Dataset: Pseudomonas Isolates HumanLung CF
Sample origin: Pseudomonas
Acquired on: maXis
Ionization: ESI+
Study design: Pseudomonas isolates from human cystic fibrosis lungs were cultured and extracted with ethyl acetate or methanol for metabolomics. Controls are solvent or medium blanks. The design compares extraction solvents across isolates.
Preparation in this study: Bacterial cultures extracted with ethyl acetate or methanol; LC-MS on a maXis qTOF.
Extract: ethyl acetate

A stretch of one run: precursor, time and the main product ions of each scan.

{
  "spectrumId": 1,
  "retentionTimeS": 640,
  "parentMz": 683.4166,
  "moz": [251.197,282.280,537.486,538.491,546.872,547.468,611.326,613.338,616.499,681.380],
  "y": [49,59,65,68,55,100,50,61,59,55]
}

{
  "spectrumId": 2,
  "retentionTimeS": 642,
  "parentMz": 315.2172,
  "moz": [118.947,200.070,205.113,230.879,246.118,257.183,260.818,276.732,280.902,313.215],
  "y": [35,40,36,35,44,41,35,39,47,100]
}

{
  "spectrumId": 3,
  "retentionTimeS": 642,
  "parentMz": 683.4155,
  "moz": [246.101,408.756,441.313,462.859,473.999,495.263,539.486,547.469,622.614,680.420],
  "y": [52,50,53,53,49,61,49,100,49,71]
}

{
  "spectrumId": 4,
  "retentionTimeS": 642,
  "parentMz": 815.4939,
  "moz": [135.003,158.962,164.922,217.148,389.262,487.141,748.484,812.485,813.517,813.592],
  "y": [73,69,64,69,63,61,74,62,77,100]
}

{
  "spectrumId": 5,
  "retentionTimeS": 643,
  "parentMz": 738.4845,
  "moz": [120.966,145.997,164.008,226.949,413.208,575.508,576.500,577.524,597.480,736.524],
  "y": [71,30,100,28,27,77,51,28,56,32]
}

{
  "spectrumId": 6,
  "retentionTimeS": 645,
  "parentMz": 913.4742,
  "moz": [226.952,259.170,488.235,494.566,495.567,812.447,813.457,814.452,910.591,911.479],
  "y": [24,21,19,100,44,67,71,33,17,17]
}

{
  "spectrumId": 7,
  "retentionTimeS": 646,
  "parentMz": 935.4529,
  "moz": [226.955,288.925,446.885,497.291,540.307,614.310,702.487,729.329,761.493,933.540],
  "y": [98,70,66,68,66,64,100,99,72,83]
}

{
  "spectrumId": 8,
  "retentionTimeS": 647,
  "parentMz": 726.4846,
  "moz": [120.968,156.080,164.007,311.253,563.504,564.513,685.435,686.432,722.519,723.510],
  "y": [59,28,42,38,35,60,100,82,34,56]
}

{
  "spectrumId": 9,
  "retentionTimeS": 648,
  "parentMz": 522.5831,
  "moz": [91.931,284.290,308.137,337.102,346.313,362.324,475.807,505.285,519.328,519.437],
  "y": [59,53,58,69,53,59,63,100,72,61]
}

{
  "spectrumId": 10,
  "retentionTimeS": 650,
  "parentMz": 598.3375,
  "moz": [186.090,200.098,210.100,226.952,240.115,241.123,595.383,596.333,596.386,596.617],
  "y": [9,9,10,14,23,10,100,21,68,12]
}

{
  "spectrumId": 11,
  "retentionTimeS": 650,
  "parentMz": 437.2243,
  "moz": [242.166,289.010,300.891,335.130,347.258,352.144,371.160,435.148,435.218,435.717],
  "y": [69,58,74,59,61,59,61,65,100,70]
}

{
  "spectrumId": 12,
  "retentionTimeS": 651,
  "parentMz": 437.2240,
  "moz": [89.993,185.900,225.992,294.171,332.886,353.119,367.116,423.399,434.211,434.883],
  "y": [89,75,100,92,85,80,75,87,89,92]
}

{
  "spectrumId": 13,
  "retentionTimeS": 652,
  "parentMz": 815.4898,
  "moz": [146.078,161.142,248.031,266.040,364.885,542.937,577.515,578.516,706.494,813.600],
  "y": [26,27,61,100,26,39,31,35,26,32]
}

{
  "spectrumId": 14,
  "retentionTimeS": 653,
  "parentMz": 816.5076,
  "moz": [167.899,186.075,248.030,265.252,266.039,443.179,552.442,577.516,578.520,813.515],
  "y": [20,20,23,42,100,22,19,72,29,20]
}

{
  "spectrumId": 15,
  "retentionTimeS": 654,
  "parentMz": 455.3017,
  "moz": [76.907,175.015,194.082,244.267,253.077,371.229,411.977,415.238,453.211,453.274],
  "y": [41,58,40,41,44,39,40,48,100,61]
}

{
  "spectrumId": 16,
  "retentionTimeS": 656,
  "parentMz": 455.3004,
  "moz": [110.885,193.026,205.167,273.143,329.681,336.136,433.229,452.273,453.209,453.250],
  "y": [79,69,66,70,66,74,77,84,100,65]
}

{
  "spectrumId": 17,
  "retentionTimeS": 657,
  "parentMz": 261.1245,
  "moz": [58.991,73.097,148.859,175.063,184.830,188.074,231.096,236.093,259.080,259.118],
  "y": [46,46,46,69,40,72,43,41,74,100]
}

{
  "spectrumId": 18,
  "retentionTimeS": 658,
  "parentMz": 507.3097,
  "moz": [165.020,188.105,417.240,433.759,438.240,441.303,443.846,457.821,505.309,505.339],
  "y": [40,43,43,43,63,100,44,43,98,61]
}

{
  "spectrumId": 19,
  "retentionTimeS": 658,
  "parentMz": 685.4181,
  "moz": [95.090,123.121,150.913,285.092,296.195,547.469,548.477,649.886,682.859,683.433],
  "y": [9,9,8,8,8,79,18,9,10,100]
}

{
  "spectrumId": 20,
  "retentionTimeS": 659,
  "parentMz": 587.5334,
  "moz": [173.081,276.160,286.852,455.308,555.388,573.407,584.333,585.272,585.341,585.466],
  "y": [22,25,26,29,28,23,100,28,80,24]
}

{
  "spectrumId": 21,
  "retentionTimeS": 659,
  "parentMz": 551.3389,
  "moz": [122.095,149.022,156.075,189.159,413.509,481.265,483.429,517.290,549.344,549.411],
  "y": [71,76,71,62,78,80,71,75,100,84]
}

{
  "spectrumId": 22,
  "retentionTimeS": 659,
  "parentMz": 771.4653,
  "moz": [108.081,133.087,158.967,226.948,339.286,498.899,612.419,618.995,758.058,769.447],
  "y": [73,41,74,83,56,100,42,53,44,42]
}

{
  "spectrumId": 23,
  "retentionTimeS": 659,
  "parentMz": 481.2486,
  "moz": [122.097,188.093,347.930,349.290,389.706,441.297,442.303,457.191,458.366,478.302],
  "y": [26,16,15,15,15,100,31,15,15,16]
}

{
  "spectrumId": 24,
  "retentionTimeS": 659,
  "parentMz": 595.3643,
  "moz": [50.956,85.117,231.098,232.091,241.123,357.232,457.310,525.293,551.319,593.322],
  "y": [59,60,53,66,87,100,61,76,74,56]
}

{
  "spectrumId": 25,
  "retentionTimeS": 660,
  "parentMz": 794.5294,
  "moz": [226.953,511.287,512.294,537.301,551.503,552.504,617.513,727.462,791.516,792.546],
  "y": [54,49,48,80,100,59,53,49,34,35]
}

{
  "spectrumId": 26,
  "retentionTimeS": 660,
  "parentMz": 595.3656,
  "moz": [155.067,212.121,240.112,241.119,243.164,326.909,388.870,474.931,509.273,525.284],
  "y": [44,51,87,100,44,39,49,43,49,66]
}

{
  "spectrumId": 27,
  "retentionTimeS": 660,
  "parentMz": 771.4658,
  "moz": [108.081,158.965,242.929,313.274,339.293,467.301,572.307,577.516,767.527,768.528],
  "y": [53,79,83,100,52,54,56,51,56,52]
}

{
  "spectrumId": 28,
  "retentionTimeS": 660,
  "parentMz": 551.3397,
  "moz": [122.094,168.863,296.337,311.310,371.736,465.243,481.257,481.305,482.269,548.386],
  "y": [84,46,46,44,50,46,100,54,50,54]
}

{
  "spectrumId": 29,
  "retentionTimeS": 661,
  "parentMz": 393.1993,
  "moz": [118.015,123.937,232.044,255.931,256.906,304.137,327.114,358.208,391.209,391.244],
  "y": [58,56,69,57,57,57,56,61,98,100]
}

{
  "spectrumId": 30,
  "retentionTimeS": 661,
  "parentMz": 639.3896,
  "moz": [225.012,261.178,283.262,352.899,375.193,504.290,569.316,625.504,637.362,637.388],
  "y": [37,37,65,68,41,42,100,38,64,45]
}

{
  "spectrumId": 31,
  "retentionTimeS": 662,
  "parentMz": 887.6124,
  "moz": [455.313,456.316,458.272,471.294,472.286,815.526,816.507,883.579,884.736,885.484],
  "y": [100,45,11,15,11,13,15,13,21,12]
}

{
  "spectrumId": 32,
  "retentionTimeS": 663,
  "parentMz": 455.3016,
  "moz": [134.105,147.119,175.016,246.104,325.102,344.162,413.278,417.238,434.841,453.222],
  "y": [54,82,88,56,57,55,77,57,56,100]
}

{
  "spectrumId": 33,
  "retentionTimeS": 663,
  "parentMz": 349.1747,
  "moz": [140.109,149.022,160.153,161.137,174.941,199.932,233.088,279.985,347.161,347.284],
  "y": [62,78,61,58,70,59,59,76,100,63]
}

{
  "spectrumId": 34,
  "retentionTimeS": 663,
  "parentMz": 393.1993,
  "moz": [227.034,255.924,308.675,319.035,322.935,364.726,387.106,391.111,391.191,391.352],
  "y": [58,62,77,60,67,67,60,85,100,63]
}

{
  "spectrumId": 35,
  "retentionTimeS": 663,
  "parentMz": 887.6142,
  "moz": [226.951,455.313,456.317,457.316,458.332,469.288,748.484,749.476,883.597,885.953],
  "y": [16,100,58,13,13,16,28,17,12,13]
}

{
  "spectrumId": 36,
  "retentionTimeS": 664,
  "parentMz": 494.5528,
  "moz": [207.098,226.953,270.314,288.923,356.907,429.175,455.311,456.320,463.774,473.743],
  "y": [13,48,11,16,11,13,100,40,12,9]
}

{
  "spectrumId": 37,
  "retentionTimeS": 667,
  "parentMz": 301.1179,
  "moz": [66.004,102.926,169.077,184.884,227.096,269.729,279.094,283.174,298.342,299.104],
  "y": [56,48,57,49,58,43,58,87,44,100]
}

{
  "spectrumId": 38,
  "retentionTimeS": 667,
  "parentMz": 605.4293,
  "moz": [173.080,213.115,232.077,348.709,351.740,404.911,439.304,563.449,603.332,603.510],
  "y": [72,48,41,43,52,43,46,43,80,100]
}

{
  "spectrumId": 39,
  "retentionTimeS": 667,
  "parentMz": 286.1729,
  "moz": [75.103,132.044,133.082,146.060,146.116,174.053,175.062,187.063,220.938,245.098],
  "y": [24,23,23,25,35,25,100,34,31,25]
}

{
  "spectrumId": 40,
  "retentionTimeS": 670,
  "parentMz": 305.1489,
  "moz": [71.923,108.936,158.849,158.961,229.101,236.967,260.118,276.970,303.106,303.142],
  "y": [35,35,35,35,37,38,35,42,82,100]
}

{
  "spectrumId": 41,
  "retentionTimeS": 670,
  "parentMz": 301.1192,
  "moz": [109.107,164.922,173.082,185.008,213.769,242.113,263.230,283.176,299.204,299.256],
  "y": [77,84,75,79,100,89,82,80,82,75]
}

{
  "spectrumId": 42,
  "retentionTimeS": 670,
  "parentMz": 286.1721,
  "moz": [71.977,156.112,162.049,175.060,176.066,186.056,215.056,220.940,284.182,284.335],
  "y": [38,39,34,63,49,100,47,44,52,40]
}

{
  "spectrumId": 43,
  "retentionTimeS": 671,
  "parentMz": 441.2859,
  "moz": [220.929,232.089,262.230,274.911,284.931,299.154,351.203,421.332,437.234,438.236],
  "y": [71,63,68,67,65,68,71,84,64,100]
}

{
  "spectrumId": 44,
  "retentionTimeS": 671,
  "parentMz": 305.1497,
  "moz": [129.990,208.196,212.241,244.827,256.259,263.175,291.151,301.126,303.141,303.175],
  "y": [41,39,36,46,36,31,42,41,100,72]
}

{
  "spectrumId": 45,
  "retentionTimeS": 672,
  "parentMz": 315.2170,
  "moz": [175.065,186.060,189.096,213.123,216.931,257.183,282.160,313.159,313.203,313.228],
  "y": [62,63,48,61,47,48,64,49,67,100]
}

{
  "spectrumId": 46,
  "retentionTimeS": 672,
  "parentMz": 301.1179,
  "moz": [46.035,86.900,133.057,136.050,188.106,238.873,242.755,261.895,285.186,299.144],
  "y": [59,67,56,66,54,60,70,56,66,100]
}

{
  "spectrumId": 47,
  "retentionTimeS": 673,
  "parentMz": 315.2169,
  "moz": [129.838,175.065,189.075,243.047,245.111,252.217,285.714,297.274,313.126,313.232],
  "y": [24,28,22,23,24,26,22,24,26,100]
}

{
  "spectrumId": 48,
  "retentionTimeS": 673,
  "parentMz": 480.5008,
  "moz": [122.094,149.027,256.264,307.202,347.166,405.228,411.226,441.296,442.300,477.226],
  "y": [36,35,52,35,35,38,35,100,54,41]
}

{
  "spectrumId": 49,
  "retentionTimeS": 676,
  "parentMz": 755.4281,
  "moz": [164.009,611.491,695.340,710.382,711.380,712.384,713.385,714.397,752.514,753.506],
  "y": [11,10,12,39,100,55,17,7,19,14]
}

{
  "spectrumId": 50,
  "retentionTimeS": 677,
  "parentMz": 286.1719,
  "moz": [82.052,147.010,175.060,182.070,186.052,188.082,265.979,267.802,284.280,284.325],
  "y": [40,40,100,33,60,44,34,36,36,67]
}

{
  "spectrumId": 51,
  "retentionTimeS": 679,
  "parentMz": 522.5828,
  "moz": [97.103,318.815,351.163,366.891,399.123,439.751,456.317,480.512,490.304,496.288],
  "y": [39,25,27,29,26,25,30,100,26,27]
}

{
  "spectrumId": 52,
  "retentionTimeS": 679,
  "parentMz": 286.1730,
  "moz": [140.123,175.064,186.057,187.064,188.071,189.019,217.098,227.193,272.893,284.328],
  "y": [31,75,100,34,68,29,31,29,30,43]
}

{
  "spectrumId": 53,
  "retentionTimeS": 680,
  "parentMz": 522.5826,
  "moz": [183.062,261.128,276.153,291.015,355.212,446.910,480.449,480.511,481.518,520.835],
  "y": [20,21,20,21,22,21,22,100,37,21]
}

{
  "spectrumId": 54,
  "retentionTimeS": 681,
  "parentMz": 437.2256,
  "moz": [167.034,184.830,195.124,267.154,337.271,392.141,395.964,434.194,434.467,435.208],
  "y": [82,89,77,80,82,89,84,84,86,100]
}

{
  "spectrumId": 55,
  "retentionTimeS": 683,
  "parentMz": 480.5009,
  "moz": [228.229,233.060,256.262,257.267,284.303,312.327,441.296,441.380,442.302,477.462],
  "y": [36,13,100,17,25,14,44,15,21,14]
}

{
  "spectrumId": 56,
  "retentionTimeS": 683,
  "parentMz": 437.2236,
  "moz": [149.024,171.021,210.234,259.086,277.136,277.925,313.204,321.870,359.908,433.796],
  "y": [78,72,77,80,80,67,100,78,72,75]
}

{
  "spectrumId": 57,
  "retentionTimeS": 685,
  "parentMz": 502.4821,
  "moz": [226.950,360.418,365.101,371.195,437.239,458.940,485.357,499.233,500.290,500.509],
  "y": [86,44,48,48,100,56,43,45,51,51]
}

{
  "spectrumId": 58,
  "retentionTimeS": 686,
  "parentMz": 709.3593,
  "moz": [120.968,164.008,184.068,227.199,495.266,551.332,564.502,565.508,667.328,707.473],
  "y": [44,40,47,43,100,44,76,59,64,43]
}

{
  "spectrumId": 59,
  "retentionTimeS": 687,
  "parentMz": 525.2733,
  "moz": [129.985,256.265,314.111,480.515,481.516,482.521,507.172,522.595,523.547,523.603],
  "y": [5,9,5,100,41,5,5,48,7,37]
}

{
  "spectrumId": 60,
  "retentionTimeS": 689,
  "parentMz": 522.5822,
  "moz": [175.038,175.136,254.149,254.882,256.265,425.285,480.514,481.463,481.512,520.904],
  "y": [6,6,6,7,9,6,100,7,26,7]
}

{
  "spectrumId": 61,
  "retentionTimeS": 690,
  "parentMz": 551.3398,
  "moz": [144.082,283.265,311.294,312.304,365.205,481.261,482.264,509.549,546.733,548.473],
  "y": [45,48,100,39,39,76,39,70,41,39]
}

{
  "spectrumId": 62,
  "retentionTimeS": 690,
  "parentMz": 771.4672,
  "moz": [158.962,226.950,287.183,288.196,289.202,430.909,478.232,566.900,769.453,769.603],
  "y": [56,54,32,100,42,30,31,37,35,35]
}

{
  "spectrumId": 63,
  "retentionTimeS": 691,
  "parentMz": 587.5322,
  "moz": [108.081,247.206,437.776,545.397,573.408,584.348,584.510,585.291,585.327,585.443],
  "y": [100,40,38,42,71,46,35,82,44,62]
}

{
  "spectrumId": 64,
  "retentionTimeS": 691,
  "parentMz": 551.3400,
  "moz": [270.247,287.186,348.918,365.239,412.931,481.258,503.236,509.545,543.278,549.492],
  "y": [44,47,48,46,47,100,44,48,50,54]
}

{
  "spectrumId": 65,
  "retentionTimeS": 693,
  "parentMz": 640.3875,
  "moz": [231.097,240.112,241.125,258.113,295.182,300.995,399.284,518.070,569.319,638.386],
  "y": [68,72,100,59,57,58,90,56,78,70]
}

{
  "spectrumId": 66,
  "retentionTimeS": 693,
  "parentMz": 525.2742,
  "moz": [211.888,256.265,270.314,454.091,480.513,481.514,482.523,522.596,523.295,523.600],
  "y": [5,10,7,5,100,36,7,45,5,24]
}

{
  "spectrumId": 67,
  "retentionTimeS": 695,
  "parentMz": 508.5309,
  "moz": [221.936,230.153,261.134,265.083,288.952,310.913,371.162,441.299,469.338,480.512],
  "y": [76,70,81,74,84,73,70,81,100,81]
}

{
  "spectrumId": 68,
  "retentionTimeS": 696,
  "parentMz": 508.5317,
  "moz": [195.236,256.258,321.185,345.936,368.153,437.238,469.325,480.514,503.191,506.470],
  "y": [52,68,58,42,46,58,100,69,42,51]
}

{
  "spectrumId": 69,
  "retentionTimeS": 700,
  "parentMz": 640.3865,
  "moz": [231.096,240.115,283.257,312.300,399.279,637.533,638.213,638.375,638.424,638.468],
  "y": [100,50,91,66,43,56,47,53,49,43]
}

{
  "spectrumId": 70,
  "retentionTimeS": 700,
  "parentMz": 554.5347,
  "moz": [270.279,271.285,283.261,311.296,312.294,508.541,551.355,551.628,551.833,552.357],
  "y": [67,29,37,49,22,26,100,48,27,53]
}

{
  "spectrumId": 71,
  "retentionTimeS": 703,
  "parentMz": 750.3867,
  "moz": [589.516,693.348,695.356,709.381,710.383,711.379,712.383,713.389,748.487],
  "y": [2,5,2,100,48,60,27,4,2]
}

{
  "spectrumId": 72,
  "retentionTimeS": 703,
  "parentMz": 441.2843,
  "moz": [199.074,241.950,283.064,306.275,341.182,438.233,438.465,439.232,439.298,439.346],
  "y": [38,39,35,38,38,83,71,48,59,100]
}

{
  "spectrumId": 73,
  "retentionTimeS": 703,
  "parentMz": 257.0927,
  "moz": [86.056,120.080,122.097,125.156,126.050,133.081,135.988,137.136,175.068,193.867],
  "y": [59,60,57,56,58,81,57,63,100,52]
}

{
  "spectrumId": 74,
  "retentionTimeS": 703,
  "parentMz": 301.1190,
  "moz": [163.909,169.095,187.066,231.087,244.127,254.142,258.184,274.130,299.143,299.190],
  "y": [100,89,76,90,100,66,87,76,82,73]
}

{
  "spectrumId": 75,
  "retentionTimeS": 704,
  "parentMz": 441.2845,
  "moz": [130.001,188.063,234.896,287.173,305.994,341.197,368.223,380.309,438.235,439.249],
  "y": [51,44,45,42,42,42,61,45,100,74]
}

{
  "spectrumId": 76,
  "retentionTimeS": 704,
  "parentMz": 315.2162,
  "moz": [176.069,186.055,188.072,250.121,255.846,257.108,295.750,313.117,313.156,313.208],
  "y": [39,44,44,59,59,49,45,53,100,83]
}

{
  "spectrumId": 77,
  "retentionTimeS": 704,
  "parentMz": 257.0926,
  "moz": [106.893,129.990,132.022,133.084,175.063,194.830,211.124,231.097,239.148,255.120],
  "y": [60,55,78,66,100,57,61,75,57,58]
}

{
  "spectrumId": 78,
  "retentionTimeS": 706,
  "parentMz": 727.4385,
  "moz": [164.006,261.269,292.161,589.516,590.530,685.435,686.441,687.451,723.547,725.495],
  "y": [22,18,15,93,38,100,50,22,18,15]
}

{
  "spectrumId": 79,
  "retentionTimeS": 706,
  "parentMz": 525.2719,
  "moz": [270.332,271.118,288.184,425.688,469.367,480.515,522.597,523.275,523.441,523.598],
  "y": [8,9,8,9,9,16,100,12,8,43]
}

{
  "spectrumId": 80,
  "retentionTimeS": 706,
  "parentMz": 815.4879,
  "moz": [145.111,251.129,266.041,282.054,295.258,401.941,464.191,575.503,762.481,811.461],
  "y": [73,65,88,73,66,67,65,80,100,86]
}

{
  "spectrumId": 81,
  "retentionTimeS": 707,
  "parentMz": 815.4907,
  "moz": [135.003,142.881,235.173,266.043,477.723,575.497,576.506,748.495,813.473,813.587],
  "y": [70,97,74,67,71,100,69,80,72,63]
}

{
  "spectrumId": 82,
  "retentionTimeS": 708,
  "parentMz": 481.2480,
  "moz": [129.988,223.109,233.176,285.180,441.298,442.300,449.831,479.273,479.302,479.401],
  "y": [24,21,27,22,100,26,27,36,28,29]
}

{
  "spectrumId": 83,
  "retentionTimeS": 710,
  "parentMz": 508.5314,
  "moz": [225.962,256.261,257.266,284.297,289.924,371.161,401.332,461.302,465.250,503.321],
  "y": [44,100,45,62,48,45,45,49,49,46]
}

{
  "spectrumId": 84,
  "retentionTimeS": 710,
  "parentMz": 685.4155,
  "moz": [135.001,214.011,438.826,479.796,547.478,549.488,619.540,681.570,683.430,683.636],
  "y": [9,7,7,7,8,9,7,7,100,7]
}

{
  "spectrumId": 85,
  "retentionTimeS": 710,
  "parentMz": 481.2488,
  "moz": [149.025,248.873,271.150,345.045,382.715,394.889,441.294,442.305,443.309,479.242],
  "y": [50,40,39,38,43,39,100,60,55,77]
}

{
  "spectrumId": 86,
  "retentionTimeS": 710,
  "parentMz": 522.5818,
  "moz": [122.094,233.079,244.152,250.952,270.320,289.203,382.197,485.307,503.299,520.338],
  "y": [67,69,60,61,71,64,64,62,81,100]
}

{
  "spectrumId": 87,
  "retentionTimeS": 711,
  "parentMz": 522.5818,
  "moz": [228.096,261.168,370.003,387.133,419.229,474.471,485.833,502.488,520.499,520.603],
  "y": [59,55,66,53,58,55,73,58,100,68]
}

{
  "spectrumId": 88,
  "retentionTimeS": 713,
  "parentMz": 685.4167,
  "moz": [129.992,144.077,189.159,246.101,547.114,547.478,549.482,598.742,682.378,683.433],
  "y": [7,7,7,7,7,7,15,7,7,100]
}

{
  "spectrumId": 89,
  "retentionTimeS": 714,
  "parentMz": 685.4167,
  "moz": [122.096,211.101,381.135,549.476,549.521,549.560,682.559,683.175,683.430,683.520],
  "y": [6,5,7,8,6,6,8,6,100,7]
}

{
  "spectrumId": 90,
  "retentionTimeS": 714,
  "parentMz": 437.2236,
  "moz": [223.034,226.069,259.121,284.203,381.749,413.241,425.916,434.380,435.221,435.335],
  "y": [65,61,77,69,100,66,66,76,61,74]
}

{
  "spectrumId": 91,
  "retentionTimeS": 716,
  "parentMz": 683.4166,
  "moz": [122.098,164.011,199.091,240.115,429.099,430.937,439.203,495.268,610.283,613.335],
  "y": [74,88,75,100,82,70,83,80,84,86]
}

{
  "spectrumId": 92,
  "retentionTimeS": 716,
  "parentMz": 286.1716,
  "moz": [78.958,175.061,186.054,188.071,207.050,216.925,244.149,268.260,274.697,282.103],
  "y": [26,100,81,36,27,27,27,26,24,27]
}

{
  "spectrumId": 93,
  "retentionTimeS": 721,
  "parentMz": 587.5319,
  "moz": [119.011,219.087,270.145,380.130,405.395,475.950,484.373,585.250,585.291,585.842],
  "y": [45,37,46,38,46,37,40,65,100,37]
}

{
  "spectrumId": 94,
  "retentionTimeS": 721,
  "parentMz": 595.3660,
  "moz": [219.123,231.091,240.112,390.189,392.177,425.752,511.222,525.287,593.398,593.449],
  "y": [45,54,86,42,46,41,52,100,52,46]
}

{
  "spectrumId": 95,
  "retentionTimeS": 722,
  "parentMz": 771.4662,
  "moz": [108.082,226.953,260.159,342.245,430.917,498.902,627.538,768.060,768.581,769.667],
  "y": [72,68,51,49,91,58,55,48,58,100]
}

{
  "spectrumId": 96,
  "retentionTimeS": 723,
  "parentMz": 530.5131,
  "moz": [169.149,274.222,284.276,305.158,327.935,486.372,491.904,505.317,528.270,528.430],
  "y": [66,57,57,97,69,61,58,64,58,100]
}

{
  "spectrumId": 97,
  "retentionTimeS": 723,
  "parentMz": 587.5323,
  "moz": [202.979,227.102,261.139,293.103,346.080,379.207,387.117,526.850,584.889,585.286],
  "y": [35,33,30,28,33,30,29,28,38,100]
}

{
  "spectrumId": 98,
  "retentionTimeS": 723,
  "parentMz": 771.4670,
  "moz": [81.044,109.085,200.993,211.167,226.953,260.163,261.175,735.071,745.227,769.493],
  "y": [64,62,60,60,100,97,84,65,63,67]
}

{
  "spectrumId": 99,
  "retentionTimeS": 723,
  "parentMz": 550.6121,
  "moz": [130.162,220.069,270.279,272.294,311.293,332.955,481.264,491.216,508.543,509.548],
  "y": [15,15,48,15,46,15,59,17,100,36]
}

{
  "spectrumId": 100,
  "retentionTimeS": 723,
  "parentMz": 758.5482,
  "moz": [167.978,184.073,185.087,304.727,415.228,437.199,481.256,755.455,756.461,757.010],
  "y": [28,100,19,19,20,24,21,69,35,20]
}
